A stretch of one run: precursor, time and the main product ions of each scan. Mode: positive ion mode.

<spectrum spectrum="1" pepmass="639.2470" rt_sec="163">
<masses>84.0858 116.0769 144.0870 173.0887 176.1249 204.1157 211.1485 217.1047 221.0859 222.0638 229.0856 245.1183 322.0817 347.1310 398.0868 453.1443 453.2709 455.2855 460.1298 517.0462 533.1885 538.2444 558.9661 575.2098 577.2497 577.2833 595.2275 621.1915</masses>
<heights>34 43 46 35 34 39 48 33 89 35 81 53 35 44 33 33 54 59 51 48 35 100 42 44 58 42 86 34</heights>
</spectrum>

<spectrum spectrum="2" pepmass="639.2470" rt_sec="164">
<masses>128.0711 149.0287 273.0995 284.1673 301.1263 305.0473 328.1679 338.1837 338.6709 341.1981 380.1470 395.2288 397.1219 412.2137 422.1641 448.2586 456.0645 461.1926 478.1874 495.7408 527.1846 528.2554 542.2807 581.2204 593.2402 620.7582 622.0038 629.7184</masses>
<heights>24 27 33 42 29 30 55 31 29 28 31 43 32 29 25 36 36 28 42 26 100 26 26 41 29 32 39 44</heights>
</spectrum>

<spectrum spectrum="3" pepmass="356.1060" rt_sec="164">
<masses>100.1161 109.0730 112.0500 114.0903 114.0975 115.0992 120.0807 126.0573 130.0575 130.0664 132.0869 139.0583 150.0904 169.0597 183.1132 204.0686 209.1709 213.1991 227.1771 227.1895 244.1006 264.0883 274.1092 292.1173 292.1292 293.1268 317.0199 322.2483</masses>
<heights>31 26 24 35 62 20 36 19 16 44 18 15 22 20 17 17 20 21 25 23 18 33 16 100 25 34 18 18</heights>
</spectrum>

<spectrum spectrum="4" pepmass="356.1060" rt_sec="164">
<masses>70.0665 91.0587 100.1117 100.1181 114.0936 116.0743 120.0823 130.0637 132.0823 144.0774 150.0976 198.0927 206.1253 209.1669 213.1951 227.1735 227.1860 241.1572 244.1026 263.1758 274.0869 292.1147 292.1230 308.1785 320.1170 321.1248 322.2493 340.2648</masses>
<heights>20 33 36 25 50 29 37 40 41 29 37 19 30 59 20 27 33 25 22 19 19 44 100 23 43 19 19 33</heights>
</spectrum>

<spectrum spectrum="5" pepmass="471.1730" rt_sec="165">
<masses>78.8794 112.0710 112.0762 127.0919 140.0694 140.0797 146.0352 152.0705 152.0805 155.0840 170.0831 183.1461 212.0987 213.0937 226.1224 229.1567 244.1298 250.0720 251.0952 284.1118 301.8467 302.1357 311.1708 339.1980 365.0467 369.1989 446.1649 454.2021</masses>
<heights>21 20 32 32 88 27 21 100 37 19 93 20 22 32 19 24 38 26 37 33 20 21 23 28 34 21 32 30</heights>
</spectrum>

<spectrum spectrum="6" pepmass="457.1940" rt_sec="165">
<masses>101.0224 116.0712 128.0735 144.0771 145.0915 147.0777 212.1407 217.1383 221.0807 235.1471 235.1592 277.1528 277.1679 278.1645 295.1565 295.1692 296.1692 311.1738 329.1941 333.1816 340.0649 368.1266 373.1706 379.2024 397.1362 439.2010 439.2184 457.2008</masses>
<heights>17 25 15 22 14 13 14 19 15 18 13 52 31 17 26 100 14 12 23 13 12 13 15 18 12 38 30 16</heights>
</spectrum>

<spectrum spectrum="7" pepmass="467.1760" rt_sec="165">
<masses>86.0982 112.0774 116.0694 133.0424 133.0511 142.0638 144.0809 145.0848 146.0609 176.0729 189.0844 210.1141 217.0990 229.1552 230.1537 265.1054 265.1200 266.1443 322.1776 322.2044 363.1220 364.0579 370.1519 388.0852 396.2001 405.0808 423.2496 450.2584</masses>
<heights>11 16 88 30 13 10 94 17 20 12 21 17 40 100 12 12 13 18 11 12 12 13 16 14 17 18 14 16</heights>
</spectrum>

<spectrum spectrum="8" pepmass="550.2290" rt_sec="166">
<masses>116.0758 120.0850 126.0602 143.1357 144.0787 144.0871 186.0887 187.1042 188.0647 213.1117 217.0963 217.1142 220.1486 221.0887 229.1512 273.0959 292.1512 310.1649 318.1383 336.1969 349.1691 355.1049 370.1937 371.2108 388.1757 388.1993 446.2211 489.1644</masses>
<heights>16 17 20 16 94 43 15 15 15 24 100 40 14 24 17 20 15 28 19 23 20 16 17 17 16 52 17 23</heights>
</spectrum>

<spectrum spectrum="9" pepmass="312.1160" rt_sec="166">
<masses>84.0803 85.0650 91.0490 91.0556 103.0590 107.0546 120.0787 120.0849 121.0680 122.0998 129.0808 130.0740 132.0771 132.0859 134.0946 145.0718 157.0761 165.0736 166.0324 174.0862 175.0806 181.1293 210.1536 213.1188 223.1388 228.0701 248.1266 270.1549</masses>
<heights>17 13 14 16 16 13 23 15 15 24 13 13 28 100 19 28 13 19 15 22 13 15 14 19 15 13 25 18</heights>
</spectrum>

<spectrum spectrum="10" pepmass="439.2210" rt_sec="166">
<masses>129.0537 132.0623 132.0726 142.0579 156.0771 196.0635 213.1217 221.1500 229.0613 229.1219 230.1230 235.1123 256.0860 283.0735 285.0914 288.1244 289.1263 292.1234 304.1546 310.0836 323.1502 350.1886 355.1844 367.2393 372.2236 394.1581 407.6857 410.1776</masses>
<heights>13 14 18 13 14 15 19 17 14 100 17 17 14 17 18 15 28 24 13 15 13 14 18 15 13 14 15 14</heights>
</spectrum>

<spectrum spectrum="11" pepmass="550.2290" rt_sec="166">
<masses>116.0718 144.0822 144.0919 176.1575 186.1641 217.0965 217.1104 218.1010 220.0818 226.1466 261.0901 270.1076 310.1703 322.1531 376.1357 388.1833 388.2007 389.1301 389.2295 415.1731 440.2284 443.1683 443.1863 467.2451 514.2507 532.1603 532.2189 532.2584</masses>
<heights>13 52 17 12 12 100 55 13 12 16 13 15 16 21 12 24 89 18 23 17 18 23 14 13 21 15 13 22</heights>
</spectrum>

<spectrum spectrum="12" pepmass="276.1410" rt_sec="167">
<masses>81.0332 84.0773 97.0282 100.0451 108.0451 112.1141 117.0545 120.0799 126.0600 132.0502 133.0278 140.0690 140.0840 148.0829 150.0541 158.0822 158.0935 160.0662 187.0842 189.0770 222.1495 222.1604 231.0325 231.0807 240.1621 241.1564 241.1677 258.1720</masses>
<heights>13 6 9 7 100 6 7 9 22 7 6 25 7 5 7 7 6 6 6 7 11 9 6 11 80 6 6 42</heights>
</spectrum>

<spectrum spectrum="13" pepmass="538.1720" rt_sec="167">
<masses>145.0752 146.0810 154.1051 155.0887 188.0703 189.0687 217.0966 217.1108 219.1509 223.1106 236.0324 253.0835 257.0814 260.1045 261.0903 261.1044 267.1199 331.1640 357.1355 358.1620 359.1755 376.1592 387.1162 538.1699</masses>
<heights>22 3 3 4 100 4 17 3 3 5 3 3 3 79 7 6 3 3 3 4 3 3 3 7</heights>
</spectrum>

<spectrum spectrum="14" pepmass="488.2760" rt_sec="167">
<masses>83.0899 86.0983 129.0976 129.1055 140.9993 146.0604 147.0752 148.0604 153.9976 162.0645 167.0352 174.0552 181.0586 188.1209 199.1151 213.0879 215.1426 226.1167 229.1327 230.1378 244.0139 245.1342 247.1255 260.1993 280.1366 309.1945 334.1586 435.2396</masses>
<heights>12 22 13 17 11 100 20 15 13 11 12 19 13 16 17 13 11 14 13 18 13 11 11 48 16 11 14 11</heights>
</spectrum>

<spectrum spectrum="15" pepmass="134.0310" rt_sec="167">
<masses>77.0353 77.0417 79.0529 89.0273 89.0376 89.0441 91.0520 104.0533 106.0622 106.0674 107.0459 107.0540 107.0618 108.0021 115.0557 116.0491 117.0534 120.0911</masses>
<heights>12 18 6 3 16 5 7 7 9 6 10 12 9 3 5 100 8 5</heights>
</spectrum>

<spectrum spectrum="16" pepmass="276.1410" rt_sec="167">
<masses>81.0342 84.0844 95.0934 97.0325 108.0449 108.0513 108.0832 109.0468 109.0566 120.0818 129.0571 130.0660 132.0444 138.0610 140.0701 141.0676 158.0811 180.1414 222.1497 222.1617 231.0831 240.1587 241.1708 258.1283 258.1678 258.1834 259.1138 260.1041</masses>
<heights>11 9 8 9 100 28 7 6 8 6 9 7 6 5 35 6 7 6 28 11 8 56 12 9 29 10 7 6</heights>
</spectrum>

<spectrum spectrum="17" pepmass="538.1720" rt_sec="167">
<masses>120.0788 145.0784 175.1186 188.0721 189.0732 217.0980 218.1024 244.1184 249.0140 260.1053 261.0837 261.1042 263.1108 317.1303 351.1710 358.0840 359.1325 479.1611 495.2392 521.1598 521.1932 523.2915</masses>
<heights>6 26 3 100 4 15 7 4 5 92 4 13 4 3 5 3 3 4 4 3 4 3</heights>
</spectrum>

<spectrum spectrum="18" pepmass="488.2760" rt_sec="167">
<masses>122.0340 129.1037 129.1124 144.0833 146.0600 146.0689 147.1176 174.0522 174.0631 185.1708 186.1834 192.0600 197.1331 198.1338 201.1283 207.0716 215.1434 226.1157 226.1273 227.0753 229.1207 244.1326 250.1268 260.1959 346.2172 376.2200 434.2267 443.1448</masses>
<heights>18 72 19 26 100 56 39 36 27 22 25 26 30 21 27 18 53 19 41 18 27 29 29 40 23 22 22 20</heights>
</spectrum>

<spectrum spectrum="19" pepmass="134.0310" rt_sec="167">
<masses>53.0413 63.0257 65.0394 77.0354 77.0399 79.0505 79.0578 89.0339 89.0413 91.0541 91.0610 95.0479 105.0389 105.0521 105.0588 106.0668 107.0498 107.0841 114.8648 115.0519 116.0482 116.0599 116.1151 117.0558 118.0623</masses>
<heights>4 5 4 5 15 12 4 8 31 12 5 4 13 5 4 11 51 4 4 16 100 15 4 4 8</heights>
</spectrum>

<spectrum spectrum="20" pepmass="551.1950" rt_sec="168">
<masses>110.0719 144.0815 171.0934 179.0537 209.1314 217.0988 218.1024 225.0785 251.1029 274.1006 277.0862 294.1061 313.1821 316.6756 318.1433 320.1647 337.1165 348.1707 368.1180 388.1020 389.2296 390.0798 409.0583 439.1933 469.1665 492.2169 508.2411 536.1907</masses>
<heights>6 48 5 4 4 100 10 5 5 4 4 5 4 9 6 6 4 5 9 5 9 4 5 5 5 5 5 12</heights>
</spectrum>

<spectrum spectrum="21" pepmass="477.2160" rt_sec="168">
<masses>113.0612 116.0693 123.0510 129.1059 188.0720 203.0834 217.0851 219.0737 315.1942 316.1010 316.1859 316.1971 363.1035 377.2119 385.1722</masses>
<heights>4 4 5 3 3 3 3 3 100 3 7 17 4 4 5</heights>
</spectrum>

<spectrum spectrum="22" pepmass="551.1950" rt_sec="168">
<masses>85.0344 144.0811 145.0820 155.0950 157.1095 173.0996 173.1074 173.1397 187.0870 189.0747 209.1753 217.0987 221.0885 230.0944 231.0622 239.1154 245.1107 248.0811 269.1256 275.1728 312.1944 321.1265 350.1341 372.1061 383.1656 389.0793 395.1034 423.0938</masses>
<heights>7 69 5 5 13 4 4 4 4 5 4 100 5 5 6 8 6 6 4 5 6 4 6 4 5 8 5 6</heights>
</spectrum>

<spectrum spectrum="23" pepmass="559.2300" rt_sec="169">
<masses>112.0904 121.0919 139.1131 148.0718 199.0614 207.0651 207.1028 217.0950 219.0839 224.1406 226.0733 226.0957 227.0856 259.0522 279.0990 280.0602 335.1155 357.0943 408.0379 417.1461 457.1833 462.1995 467.2103 469.1530 495.1379 541.1889 542.1883 559.2308</masses>
<heights>44 52 33 33 57 38 39 55 43 100 39 36 48 34 45 36 45 43 33 57 43 34 40 35 34 33 81 47</heights>
</spectrum>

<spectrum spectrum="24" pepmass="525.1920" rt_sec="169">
<masses>110.0715 113.1109 138.0687 144.0841 145.0928 156.0856 181.0528 213.1462 216.0141 217.0988 217.1130 231.1730 244.0993 265.1184 276.1553 277.2017 297.1632 343.1318 347.0995 353.1612 377.0625 442.1279 444.1357 454.1427 466.2148 514.2378 517.7119 525.1954</masses>
<heights>11 13 10 100 12 10 19 22 9 35 13 11 17 10 10 16 8 8 8 15 8 9 13 10 32 13 10 25</heights>
</spectrum>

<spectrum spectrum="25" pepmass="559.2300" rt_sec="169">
<masses>129.1012 129.1119 130.0975 144.0804 145.0772 181.0598 183.0722 214.1463 217.0985 223.1012 231.1028 244.0844 311.1951 335.0532 344.1049 379.1906 393.1587 398.1360 430.1186 443.2169 446.2433 460.1777 499.2051 516.2255 516.3748 541.2482 542.2084 542.2484</masses>
<heights>57 49 64 59 55 82 100 59 62 57 49 92 76 46 57 47 57 58 66 84 57 54 49 65 58 55 53 62</heights>
</spectrum>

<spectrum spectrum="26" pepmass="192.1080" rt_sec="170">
<masses>79.0577 91.0527 106.0656 108.0787 115.0647 120.0827 121.0898 122.0903 123.0883 130.0699 134.0972 135.0875 135.1024 135.1089 136.1166 145.0900 146.0950 148.1146 148.1228 158.0907 158.1016 159.1051 162.0911 162.1323 164.1512 174.0920 174.1268 177.1144</masses>
<heights>11 8 15 7 8 13 36 10 8 8 100 10 30 21 13 9 19 15 9 12 16 25 6 8 7 19 24 11</heights>
</spectrum>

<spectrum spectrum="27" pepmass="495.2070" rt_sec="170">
<masses>167.0428 179.0807 195.0555 215.1582 217.1014 218.1010 219.0622 234.1524 251.1088 252.0923 254.1140 276.0568 279.1001 315.1739 316.1622 316.1754 324.1048 332.1856 334.0804 345.1325 361.1365 367.1005 408.1423 431.1137 477.2264 478.2258 479.2144 479.2344</masses>
<heights>9 6 7 6 8 14 5 5 10 9 5 6 9 38 5 7 6 6 7 7 7 12 7 6 100 18 5 6</heights>
</spectrum>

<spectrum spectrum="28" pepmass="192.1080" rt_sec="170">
<masses>79.0560 94.0657 107.0688 121.0868 121.0943 122.0242 122.0960 131.0804 132.0795 133.0626 134.0985 134.1060 135.1001 144.0816 146.0555 146.0659 146.0954 148.1127 158.0960 158.1050 159.1012 159.1067 160.0092 162.1255 174.0902 174.0988 174.1276 177.1157</masses>
<heights>17 11 16 52 12 10 17 11 11 11 100 23 25 11 10 14 20 17 21 19 17 43 10 27 27 12 61 11</heights>
</spectrum>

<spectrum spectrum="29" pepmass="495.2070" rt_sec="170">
<masses>112.1193 113.0778 120.0805 130.0645 139.0809 144.0784 145.0764 230.1122 242.1027 260.1549 279.0978 305.1913 314.0645 315.1752 325.1024 327.1708 331.1552 333.1779 367.0978 379.0988 396.1237 450.3000 452.2906 477.2242 478.2104 478.2285 478.2476 479.2262</masses>
<heights>6 5 5 5 5 7 5 5 6 7 6 8 5 54 5 5 5 12 10 8 5 8 6 100 18 18 12 6</heights>
</spectrum>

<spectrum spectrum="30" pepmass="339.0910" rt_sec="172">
<masses>84.0507 96.0831 110.0599 119.0440 121.0279 127.0757 127.0868 128.0697 136.0742 136.0808 145.0538 149.0215 149.0303 156.0636 162.0601 173.0922 174.1015 174.1266 177.0736 177.0860 187.0609 193.0491 200.0664 201.0948 204.1113 207.0988 223.1412 283.1189</masses>
<heights>22 18 16 16 21 19 71 28 16 22 27 100 65 23 15 36 14 14 35 19 15 22 14 16 13 16 17 19</heights>
</spectrum>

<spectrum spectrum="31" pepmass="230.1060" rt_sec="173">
<masses>70.0639 81.0348 86.0638 87.0313 91.0556 102.0564 105.0375 120.0789 120.0891 121.0881 126.1010 127.0353 130.0615 135.1048 148.0781 149.0287 154.0765 156.0681 156.1056 159.0501 160.0753 161.0500 168.0916 169.0236 170.0382 170.0802 176.1087 212.1032</masses>
<heights>11 12 13 19 21 20 16 26 30 19 11 12 11 100 14 23 15 16 11 11 16 12 15 14 11 11 23 12</heights>
</spectrum>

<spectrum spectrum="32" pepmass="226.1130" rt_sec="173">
<masses>55.0529 73.0090 83.0601 93.9896 95.0873 98.0807 105.0724 106.0695 108.0505 109.0686 109.0943 110.0603 114.0927 120.0475 123.0876 126.0553 126.0934 131.0855 141.1149 144.0659 149.0188 162.0631 169.0828 180.1000 183.1165 190.0768 205.0857 208.0321</masses>
<heights>9 6 7 11 10 7 11 8 6 11 12 7 6 7 8 59 9 13 12 100 8 9 14 8 7 10 7 7</heights>
</spectrum>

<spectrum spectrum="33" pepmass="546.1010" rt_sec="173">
<masses>116.0719 123.0795 130.0519 146.0602 146.0720 174.0552 175.0542 175.1226 177.0381 181.0607 181.0960 192.0719 211.0203 211.0339 215.1470 246.0895 253.0440 267.1012 301.0269 310.2181 340.1397 370.1362 385.1810 395.1890 425.1038 446.2619 502.2032 546.1031</masses>
<heights>24 11 34 100 49 41 13 17 32 16 13 46 36 24 13 11 16 14 12 12 11 13 22 13 15 28 12 14</heights>
</spectrum>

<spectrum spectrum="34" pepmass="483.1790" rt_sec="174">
<masses>70.0645 110.0619 110.0767 130.0602 138.0739 170.0493 192.0667 213.1300 220.0581 221.0599 235.1470 255.0918 274.1239 286.0781 302.6958 308.1596 308.2203 322.1856 324.1348 335.1523 336.1559 340.6851 354.1642 368.1880 420.1663 439.1810 440.2200 466.1867</masses>
<heights>17 15 34 16 12 11 12 21 31 23 12 25 14 17 17 54 19 34 13 12 20 24 100 16 11 23 13 12</heights>
</spectrum>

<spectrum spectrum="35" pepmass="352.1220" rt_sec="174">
<masses>82.0325 85.0282 109.0367 111.0476 114.0559 118.0647 127.0440 130.0515 130.0613 131.0476 133.0520 133.0570 145.0706 146.0600 157.0855 159.0294 159.0746 166.0818 167.0293 173.0717 174.0763 175.0422 178.1366 191.0172 195.1216 211.0958 264.1312 281.1472</masses>
<heights>5 7 8 6 5 6 5 9 6 10 40 18 10 47 7 9 11 11 10 100 15 10 6 7 7 6 8 6</heights>
</spectrum>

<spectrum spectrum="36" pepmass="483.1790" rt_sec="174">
<masses>72.0828 84.0520 111.0648 112.0839 116.0742 148.0766 176.0770 177.0804 185.0797 192.0662 221.0621 231.1443 237.0879 237.1417 239.0978 262.1664 303.1443 308.1625 310.1391 322.1217 322.1703 352.2066 354.1607 366.1588 411.1755 412.2223 419.2348 483.1798</masses>
<heights>56 44 52 69 58 46 69 44 72 36 36 62 76 48 37 36 52 77 56 36 36 40 100 44 50 39 36 52</heights>
</spectrum>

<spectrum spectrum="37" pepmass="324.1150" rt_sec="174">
<masses>82.0710 97.0727 109.0719 114.1061 117.0122 120.0116 120.0812 121.0912 142.0701 150.0988 153.0015 154.0929 174.1120 179.0861 185.0537 193.0499 193.0613 194.0469 219.0895 221.0146 251.1363 256.1030 261.0402 265.1332 278.1395 279.1426 282.1443 307.1650</masses>
<heights>16 19 14 22 13 30 16 13 13 16 15 13 22 15 20 100 19 19 14 16 13 25 15 18 24 24 14 22</heights>
</spectrum>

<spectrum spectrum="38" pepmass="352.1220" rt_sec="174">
<masses>84.0418 98.0346 117.0493 130.0553 133.0570 144.0983 145.0718 146.0611 146.0717 147.0799 151.0938 153.1505 159.0829 159.1223 161.0679 163.0965 170.0771 173.0712 174.0735 181.0684 207.0708 213.0645 248.1296 271.0854 292.1908 295.1436 317.1114 352.1228</masses>
<heights>7 5 5 8 20 5 11 34 5 5 9 5 11 9 5 5 5 100 10 6 8 5 5 5 7 6 5 5</heights>
</spectrum>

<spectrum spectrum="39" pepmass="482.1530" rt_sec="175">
<masses>108.0459 110.0585 130.0474 130.0550 144.0080 146.0680 148.0738 159.0835 174.0583 176.0620 176.0726 191.0856 192.0648 192.0724 193.1073 208.0604 220.0608 237.0867 237.1005 249.1218 255.1519 299.1009 335.1262 337.1542 354.1661 419.1717 428.1535 452.1357</masses>
<heights>14 9 10 9 11 13 23 8 8 8 18 24 23 10 7 7 100 16 15 10 12 8 7 13 10 8 9 8</heights>
</spectrum>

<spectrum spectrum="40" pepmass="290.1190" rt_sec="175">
<masses>104.1107 105.0698 113.0602 128.9873 129.0410 130.0436 130.0512 134.0939 134.1043 146.0622 146.0870 160.0388 160.0999 161.1085 162.1165 171.1120 173.0639 187.0870 187.1310 201.1048 202.1670 216.1445 227.0842 245.0621 245.1265 272.1646 273.1207 273.1718</masses>
<heights>4 4 5 7 6 8 12 27 18 4 7 5 10 100 5 5 5 5 5 8 8 9 5 7 6 5 10 12</heights>
</spectrum>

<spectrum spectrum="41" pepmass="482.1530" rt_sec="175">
<masses>70.0686 110.0614 110.0669 114.1036 128.0733 144.1033 146.0672 148.0753 148.0868 163.0829 176.0720 191.0863 192.0632 192.0739 193.0967 193.1033 220.0627 237.0974 255.0944 279.0893 291.1265 314.1868 320.1075 320.1596 350.1165 382.1890 424.2240 464.2510</masses>
<heights>8 9 12 14 8 9 10 45 23 8 35 65 41 15 9 13 100 21 9 8 11 10 9 8 10 12 8 8</heights>
</spectrum>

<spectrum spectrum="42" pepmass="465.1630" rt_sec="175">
<masses>72.0817 98.0702 136.0765 140.0647 142.0558 158.0996 175.1167 213.1312 224.0865 224.0990 245.1213 261.0528 267.1104 268.0854 273.0893 285.1346 286.1367 298.2748 303.1403 320.1065 320.1236 332.2328 387.1784 388.1268 405.2195 405.2544 406.1823 448.2166</masses>
<heights>36 52 37 47 41 46 47 65 52 61 52 45 35 54 53 60 48 37 100 91 37 37 52 48 56 43 79 44</heights>
</spectrum>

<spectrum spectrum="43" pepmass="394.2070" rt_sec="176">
<masses>70.0619 116.0683 130.0605 156.0739 169.1198 177.0482 180.1085 181.0591 189.1045 202.1189 211.0751 220.1483 232.0716 232.0876 264.1913 265.0735 267.1643 276.8601 306.1519 310.1801 313.2045 331.1086 340.2060 350.2595 358.2090 359.1595 376.1764 394.2032</masses>
<heights>28 42 55 41 39 29 82 27 31 27 32 36 41 70 29 46 36 41 29 100 42 28 33 35 90 35 73 94</heights>
</spectrum>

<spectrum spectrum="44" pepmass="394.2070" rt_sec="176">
<masses>70.0682 116.0732 130.0527 133.0725 150.0942 160.0759 173.0876 177.0516 177.0611 183.1164 188.9841 189.0966 215.0987 219.0830 221.1221 238.1077 251.0961 253.1393 264.1938 265.0729 310.1809 322.1668 323.6689 336.0713 340.1917 345.0845 358.2118 378.1762</masses>
<heights>59 48 35 64 40 35 41 52 38 34 55 35 77 59 41 66 100 45 68 66 45 62 43 48 37 41 55 46</heights>
</spectrum>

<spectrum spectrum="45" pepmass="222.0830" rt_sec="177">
<masses>70.0728 82.0571 91.0611 96.0460 108.0747 109.0836 120.0796 121.0842 121.0914 122.0959 131.0679 132.0808 134.0961 134.1033 135.0040 140.0342 140.0437 140.0758 141.0170 141.0384 146.0929 148.1124 149.0874 149.1166 159.0612 162.1267 163.1320 177.1470</masses>
<heights>4 3 3 6 10 5 3 14 38 4 4 7 13 9 4 100 21 6 4 10 4 10 13 6 4 5 4 5</heights>
</spectrum>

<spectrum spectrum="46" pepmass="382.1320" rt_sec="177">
<masses>70.0675 110.0739 129.0639 146.0618 161.0717 162.0773 171.0636 172.0746 178.1321 183.0080 188.0781 188.0899 189.0896 190.0943 207.0674 209.0829 218.0983 220.1110 223.1561 228.0985 262.0737 270.1575 322.1093 350.0921 351.1485 364.2372 365.1715 365.2173</masses>
<heights>11 38 10 20 16 9 18 17 9 8 24 16 100 14 10 11 20 26 19 9 10 11 10 8 8 8 10 10</heights>
</spectrum>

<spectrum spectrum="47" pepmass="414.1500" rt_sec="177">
<masses>70.0663 86.0964 97.0687 110.0599 110.0711 116.0701 125.0595 125.0668 127.0367 149.0506 150.0870 151.0438 173.0901 175.0383 175.1214 184.0756 187.1096 217.0721 219.0893 221.0852 227.1637 235.1543 245.1157 262.0658 263.0560 303.1080 351.2541 379.0902</masses>
<heights>23 19 22 100 15 20 17 11 17 11 11 15 19 11 27 14 18 12 13 14 25 11 12 13 14 15 15 18</heights>
</spectrum>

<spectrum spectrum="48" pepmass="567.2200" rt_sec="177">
<masses>119.0489 164.0793 173.1287 207.1535 208.0620 240.1277 242.1395 263.1179 265.1288 283.1494 288.0730 302.1052 307.1761 308.1782 323.1039 361.1898 366.1346 405.1781 413.1514 421.1540 429.2335 434.1540 434.3331 460.3163 488.2843 521.2128 549.3218 550.2548</masses>
<heights>5 6 5 4 9 8 100 6 6 7 5 5 6 5 5 6 5 7 8 16 4 5 5 9 4 5 9 11</heights>
</spectrum>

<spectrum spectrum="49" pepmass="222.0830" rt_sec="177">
<masses>84.9679 96.0457 105.0354 108.0827 120.0805 121.0901 122.0882 123.0987 131.0811 132.0863 134.0989 140.0342 140.0416 140.0632 141.0353 141.0496 147.0705 148.0743 148.1137 149.0793 149.0882 152.1048 162.1295 163.1232 176.0799 176.1079 176.1546 186.0661</masses>
<heights>6 8 5 10 8 77 7 15 11 7 13 100 52 7 11 9 10 11 26 6 15 6 11 17 6 6 5 5</heights>
</spectrum>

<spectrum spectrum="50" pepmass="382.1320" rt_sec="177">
<masses>86.0975 110.0718 138.0641 161.0704 169.1005 172.0606 172.0696 185.1380 188.0845 189.0858 189.0966 190.1003 213.0752 216.1406 218.1072 220.1037 221.1103 224.1577 251.0942 251.1534 258.0839 270.1089 280.2107 291.1022 323.1921 347.1872 351.1436 364.2233</masses>
<heights>14 74 19 27 15 27 17 12 100 93 51 19 13 14 31 16 12 20 13 17 15 16 17 24 15 13 35 25</heights>
</spectrum>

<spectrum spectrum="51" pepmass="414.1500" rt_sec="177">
<masses>70.0664 102.0581 105.0708 109.0292 110.0609 111.0655 116.0671 116.0732 122.0991 125.0629 141.0629 145.0564 156.0744 158.0741 173.0906 184.0660 189.0929 197.1242 221.0981 226.1608 237.1273 251.9910 253.1136 254.1063 287.1393 311.1250 337.0850 397.2430</masses>
<heights>12 12 9 13 100 11 10 15 11 24 12 11 12 14 9 15 14 9 12 12 10 13 10 14 10 11 10 10</heights>
</spectrum>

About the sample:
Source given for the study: cover crops
Preparation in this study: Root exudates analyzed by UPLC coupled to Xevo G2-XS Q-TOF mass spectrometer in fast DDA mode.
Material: root exudate
Project: CoverCrop RootExudates LCMS/MS DDA
Keywords: cover crops
